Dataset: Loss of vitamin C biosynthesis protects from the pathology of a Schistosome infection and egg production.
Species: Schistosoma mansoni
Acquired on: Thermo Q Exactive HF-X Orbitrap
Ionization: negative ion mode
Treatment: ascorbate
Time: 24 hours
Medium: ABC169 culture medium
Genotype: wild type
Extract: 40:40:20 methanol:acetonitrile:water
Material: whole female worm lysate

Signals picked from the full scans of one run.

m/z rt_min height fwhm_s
135.031 4.37 1.1e6 5
161.045 4.37 2.6e5 35
151.040 4.37 1.3e5 16
110.958 4.37 1.2e5 10
227.104 4.41 1.5e6 11
201.125 4.41 5.7e5 11
183.114 4.41 1.1e5 10
111.020 4.44 4.5e5 23
73.029 4.46 2.0e6 8
129.019 4.46 1.0e6 64
151.061 4.46 5.0e5 24
279.039 4.46 4.9e5 16
207.089 4.46 1.6e5 14
235.014 4.46 1.6e5 40
255.078 4.46 1.0e5 7
141.014 4.46 9.3e4 41
103.040 4.48 8.0e5 38
233.017 4.48 4.3e5 40
195.087 4.48 1.1e5 19
203.073 4.48 9.5e4 14
135.031 4.50 2.4e6 8
303.084 4.50 2.7e5 17
314.115 4.50 1.2e5 11
261.088 4.50 9.3e4 11
164.072 4.52 1.4e6 13
122.025 4.52 8.9e5 37
211.056 4.52 9.8e4 18
142.998 4.54 4.4e5 22
281.036 4.54 1.7e5 16
306.058 4.54 1.6e5 17
141.019 4.54 1.2e5 10
431.178 4.54 1.0e5 9
215.006 4.56 4.4e5 110
74.025 4.56 2.3e5 32
213.125 4.56 2.2e5 14
135.045 4.58 2.1e6 29
331.078 4.58 1.4e5 14
127.001 4.58 1.2e5 18
206.968 4.62 1.2e5 16
204.088 4.62 1.1e5 19
234.963 4.62 1.0e5 9
218.988 4.62 9.5e4 8
157.013 4.62 9.3e4 19
197.007 4.64 3.9e5 11
212.981 4.64 1.6e5 9
204.067 4.64 1.2e5 8
298.097 4.64 1.2e5 14
92.025 4.64 1.1e5 16
115.040 4.65 1.9e6 57
88.012 4.65 1.1e6 15
169.012 4.65 7.1e5 16
190.994 4.65 1.5e5 16
184.986 4.65 1.4e5 11
245.078 4.65 1.1e5 19
225.435 4.65 1.1e5 14
155.119 4.65 9.3e4 9
173.093 4.67 7.8e5 11
142.998 4.67 5.6e5 10
221.093 4.67 2.5e5 8
267.046 4.67 1.5e5 18
261.025 4.67 1.2e5 11
397.156 4.67 1.1e5 9
226.012 4.67 1.0e5 32
228.993 4.67 1.0e5 27
141.020 4.69 1.1e5 6
328.152 4.71 1.9e5 15
92.975 4.73 3.2e5 11
219.081 4.73 2.1e5 9
232.033 4.73 1.7e5 45
136.863 4.73 1.2e5 30
186.041 4.73 1.2e5 11
225.088 4.75 3.9e5 17
226.996 4.75 2.6e5 37
86.025 4.75 1.8e5 31
94.972 4.75 1.0e5 9
197.040 4.75 9.3e4 43
267.146 4.77 9.4e5 10
284.162 4.77 1.8e5 10
117.001 4.79 2.0e5 32
236.992 4.79 1.2e5 11
115.004 4.81 2.6e5 26
152.035 4.81 2.0e5 9
205.065 4.81 1.3e5 8
187.061 4.81 1.1e5 27
101.061 4.83 2.6e6 16
258.146 4.83 1.1e6 10
255.226 4.83 1.3e5 56
95.025 4.83 1.3e5 26
112.988 4.83 1.1e5 27
195.033 4.84 1.1e6 10
71.014 4.84 8.5e5 11
232.975 4.84 5.8e5 3
134.865 4.84 2.0e5 17
223.020 4.84 1.8e5 22
164.112 4.84 1.6e5 6
74.025 4.84 1.6e5 14
103.022 4.84 1.3e5 7
141.049 4.84 1.3e5 22
143.119 4.84 1.1e5 10
130.116 4.84 9.6e4 13
169.098 4.86 7.2e5 21
173.009 4.86 3.0e5 27
224.068 4.86 2.0e5 14
140.985 4.86 1.9e5 27
234.976 4.86 1.6e5 27
312.049 4.86 1.1e5 9
367.145 4.86 1.0e5 29
177.040 4.86 1.0e5 10
148.016 4.88 1.5e6 7
338.088 4.88 3.7e5 13
164.067 4.88 2.2e5 6
160.061 4.90 1.4e6 17
164.110 4.90 5.0e5 5
259.073 4.90 2.0e5 16
260.060 4.90 1.8e5 11
362.119 4.90 1.8e5 11
196.056 4.90 1.6e5 29
361.135 4.90 1.6e5 13
133.051 4.92 1.4e6 13
132.012 4.92 9.8e5 10
344.108 4.92 6.4e5 10
179.029 4.92 5.5e5 23
204.064 4.92 2.3e5 14
148.015 4.94 1.8e6 7
142.998 4.94 9.3e5 11
141.048 4.94 1.7e5 53
355.115 4.94 1.2e5 10
356.099 4.94 1.1e5 11
126.905 4.94 9.6e4 11
351.133 4.96 3.3e5 10
262.049 4.96 3.3e5 14
253.093 4.96 2.2e5 23
246.075 4.98 8.5e5 15
249.049 4.98 7.6e5 10
306.077 4.98 1.9e5 14
265.023 4.98 1.5e5 9
367.107 4.98 1.1e5 7
147.045 5.00 1.4e6 15
121.031 5.00 5.1e5 66
317.148 5.00 1.4e5 17
322.061 5.00 1.0e5 16
483.155 5.00 9.7e4 15
143.991 5.02 2.7e5 15
119.059 5.02 1.7e5 20
190.037 5.02 1.5e5 16
119.050 5.02 1.3e5 13
121.039 5.02 1.3e5 42
72.009 5.02 1.3e5 9
260.036 5.03 1.0e6 11
236.005 5.03 9.2e5 13
106.041 5.03 7.6e5 11
281.151 5.03 5.9e5 15
254.016 5.03 5.5e5 11
83.025 5.03 4.4e5 15
164.077 5.03 1.8e5 14
165.069 5.03 1.8e5 14
306.083 5.03 1.7e5 15
255.310 5.03 1.5e5 19
143.021 5.03 1.3e5 34
132.057 5.03 1.2e5 17
273.076 5.03 1.2e5 13
164.084 5.03 1.1e5 10
244.130 5.05 6.3e5 14
162.940 5.05 4.1e5 10
164.032 5.05 4.0e5 9
164.110 5.05 3.6e5 11
100.004 5.05 1.1e5 30
164.079 5.05 9.4e4 10
141.049 5.09 1.2e5 12
281.099 5.11 2.1e6 8
201.026 5.11 2.0e6 41
217.003 5.11 2.0e6 39
242.025 5.11 1.6e6 13
240.970 5.11 5.9e5 59
179.067 5.11 4.8e5 15
322.069 5.11 3.6e5 13
259.051 5.11 3.1e5 13
156.994 5.11 1.8e5 23
253.032 5.11 1.6e5 11
159.965 5.11 1.2e5 11
259.120 5.13 5.5e5 11
141.013 5.13 1.4e5 24
303.081 5.13 1.3e5 9
338.043 5.13 1.2e5 11
218.097 5.13 9.7e4 6
166.018 5.15 3.7e5 7
140.986 5.15 1.6e5 32
283.255 5.15 1.1e5 39
148.015 5.17 2.3e6 5
142.998 5.17 1.5e6 5
253.131 5.17 5.5e5 7
169.098 5.17 4.0e5 10
145.051 5.17 2.9e5 9
270.146 5.17 2.7e5 8
199.134 5.17 2.3e5 16
146.082 5.17 2.2e5 9
196.073 5.17 1.9e5 6
237.125 5.17 1.5e5 7
398.140 5.17 1.2e5 5
180.067 5.17 1.1e5 9
180.041 5.17 9.5e4 9
203.104 5.19 1.5e6 8
344.108 5.19 3.8e5 5
102.020 5.19 2.6e5 8
116.035 5.19 2.5e5 22
215.065 5.19 2.3e5 11
103.022 5.19 1.8e5 10
173.046 5.19 1.8e5 10
174.992 5.19 1.5e5 39
177.090 5.19 9.8e4 11
280.140 5.21 3.6e5 7
119.037 5.21 3.2e5 8
116.025 5.21 2.6e5 11
142.051 5.21 2.5e5 135
288.077 5.21 2.4e5 8
328.135 5.21 1.7e5 6
147.066 5.21 1.5e5 7
479.196 5.21 1.4e5 8
321.130 5.21 1.3e5 7
237.096 5.21 1.3e5 12
119.032 5.21 1.3e5 13
359.066 5.21 1.1e5 5
145.014 5.21 1.0e5 7
142.998 5.22 2.6e6 10
212.090 5.22 1.5e6 14
179.029 5.22 1.4e6 11
310.124 5.22 1.0e6 7
173.009 5.22 8.0e5 9
224.166 5.22 7.6e5 11
304.104 5.22 5.8e5 7
134.036 5.22 5.6e5 14
228.064 5.22 4.8e5 12
117.001 5.22 4.0e5 10
196.056 5.22 3.9e5 10
283.164 5.22 3.8e5 8
272.099 5.22 3.3e5 9
144.067 5.22 3.0e5 10
327.151 5.22 2.9e5 6
202.026 5.22 2.7e5 31
105.030 5.22 2.3e5 12
190.036 5.22 2.2e5 8
226.075 5.22 1.9e5 6
112.988 5.22 1.9e5 9
170.080 5.22 1.8e5 8
296.171 5.22 1.4e5 5
199.098 5.22 1.3e5 15
353.046 5.22 1.0e5 6
126.031 5.22 9.5e4 62
247.166 5.24 1.8e6 12
247.063 5.24 4.4e5 6
181.051 5.24 2.7e5 7
201.058 5.24 1.7e5 5
130.060 5.26 1.8e6 12
242.101 5.26 6.4e5 10
239.077 5.26 3.9e5 8
130.096 5.26 3.7e5 5
130.077 5.26 2.5e5 12
244.965 5.26 2.4e5 41
102.058 5.26 1.5e5 5
268.077 5.26 1.2e5 8
165.067 5.26 9.7e4 32
269.061 5.28 1.9e6 8
263.041 5.28 9.8e5 7
286.088 5.28 7.1e5 7
130.091 5.28 5.7e5 9
287.072 5.28 4.6e5 8
280.067 5.28 4.6e5 5
203.023 5.28 3.3e5 31
74.025 5.28 3.1e5 18
354.170 5.28 2.7e5 14
259.073 5.28 2.5e5 9
130.092 5.28 2.4e5 7
349.105 5.28 2.4e5 7
147.012 5.28 2.2e5 9
281.051 5.28 2.1e5 7
319.095 5.28 2.0e5 9
144.002 5.28 1.9e5 9
119.011 5.28 1.8e5 12
255.157 5.28 1.5e5 16
130.090 5.30 1.2e6 9
130.114 5.30 1.1e6 16
132.091 5.30 4.9e5 18
119.037 5.30 3.8e5 8
297.243 5.30 3.8e5 26
201.038 5.32 2.3e6 9
171.027 5.32 2.2e6 15
102.056 5.32 1.5e6 15
267.074 5.32 7.1e5 17
173.093 5.32 7.0e5 15
217.012 5.32 5.9e5 9
187.001 5.32 5.3e5 10
131.084 5.32 4.1e5 17
177.957 5.32 3.0e5 7
206.103 5.34 2.7e6 11
186.994 5.34 9.0e5 6
219.068 5.34 7.7e5 5
114.056 5.34 4.3e5 116
242.966 5.34 4.2e5 36
268.997 5.38 9.4e5 8
124.040 5.38 3.2e5 5
206.994 5.39 1.3e6 11
221.012 5.39 8.9e5 7
120.038 5.39 5.9e5 68
225.432 5.41 1.4e6 9
114.024 5.41 7.2e5 15
222.968 5.41 6.0e5 8
77.832 5.41 3.9e5 6
89.246 5.43 9.1e5 7
88.804 5.43 8.9e5 7
179.056 5.45 2.4e6 11
115.021 5.45 2.0e6 18
71.014 5.45 6.5e5 16
77.887 5.45 4.2e5 18
199.038 5.47 1.3e6 10
77.876 5.47 3.6e5 10
225.434 5.49 1.6e6 9
192.965 5.49 1.1e6 7
324.904 5.49 9.5e5 8
300.491 5.49 6.9e5 17
79.971 5.49 6.8e5 9
96.994 5.49 6.0e5 9
79.958 5.49 4.2e5 11
137.024 5.49 3.0e5 12
136.069 5.51 1.9e6 10
81.953 5.51 1.6e6 10
269.212 5.51 6.4e5 25
181.072 5.51 5.1e5 17
255.238 5.51 4.9e5 18
77.830 5.51 4.3e5 10
77.819 5.51 3.4e5 14
228.925 5.53 2.5e6 10
291.013 5.53 7.5e5 12
214.947 5.53 6.0e5 10
77.875 5.53 5.6e5 9
96.959 5.53 5.2e5 9
297.244 5.53 5.1e5 15
371.035 5.54 2.0e6 8
89.028 5.54 1.2e6 17
108.045 5.54 6.4e5 7
306.069 5.54 4.7e5 12
255.239 5.54 4.5e5 17
103.040 5.56 9.1e5 16
137.037 5.56 7.8e5 9
176.984 5.56 7.6e5 15
447.090 5.58 2.6e6 8
229.135 5.58 1.2e6 10
149.047 5.58 5.6e5 17
275.017 5.60 2.0e6 7
325.071 5.60 1.8e6 6
287.008 5.60 1.7e6 7
217.003 5.60 1.5e6 19
268.997 5.60 1.1e6 5
229.083 5.60 7.4e5 8
313.071 5.60 7.0e5 6
99.009 5.60 4.2e5 8
292.044 5.60 4.1e5 8
285.271 5.60 3.4e5 14
217.083 5.64 7.7e5 6
247.014 5.64 6.1e5 5
199.170 5.64 4.2e5 16
237.101 5.66 1.6e6 10
170.833 5.66 1.0e6 5
335.069 5.66 7.9e5 9
168.836 5.66 6.9e5 3
150.039 5.66 5.5e5 12
259.074 5.66 5.0e5 9
142.020 5.66 3.7e5 8
138.020 5.66 2.8e5 9
319.095 5.68 1.9e6 10
137.024 5.68 4.3e5 28
127.001 5.68 4.2e5 10
236.133 5.68 3.7e5 7
199.134 5.68 2.8e5 18
513.146 5.70 1.9e6 12
79.957 5.70 1.5e6 10
136.008 5.70 4.9e5 5
389.125 5.70 4.2e5 9
93.973 5.70 3.1e5 6
193.065 5.70 2.4e5 7
114.056 5.71 1.1e6 9
120.038 5.71 6.2e5 11
119.037 5.71 4.7e5 19
337.044 5.71 3.5e5 8
281.249 5.71 3.1e5 39
162.020 5.71 2.4e5 8
199.098 5.71 1.7e5 37
237.072 5.73 8.5e5 8
453.166 5.73 8.2e5 6
427.139 5.73 4.3e5 6
239.078 5.73 3.3e5 10
160.842 5.73 3.3e5 5
212.075 5.73 2.4e5 11
197.040 5.75 2.1e6 6
137.987 5.75 2.0e6 5
129.019 5.75 2.0e6 26
303.053 5.75 1.9e6 3
75.009 5.75 1.5e6 8
219.032 5.75 1.4e6 3
146.046 5.75 1.4e6 10
287.058 5.75 1.3e6 5
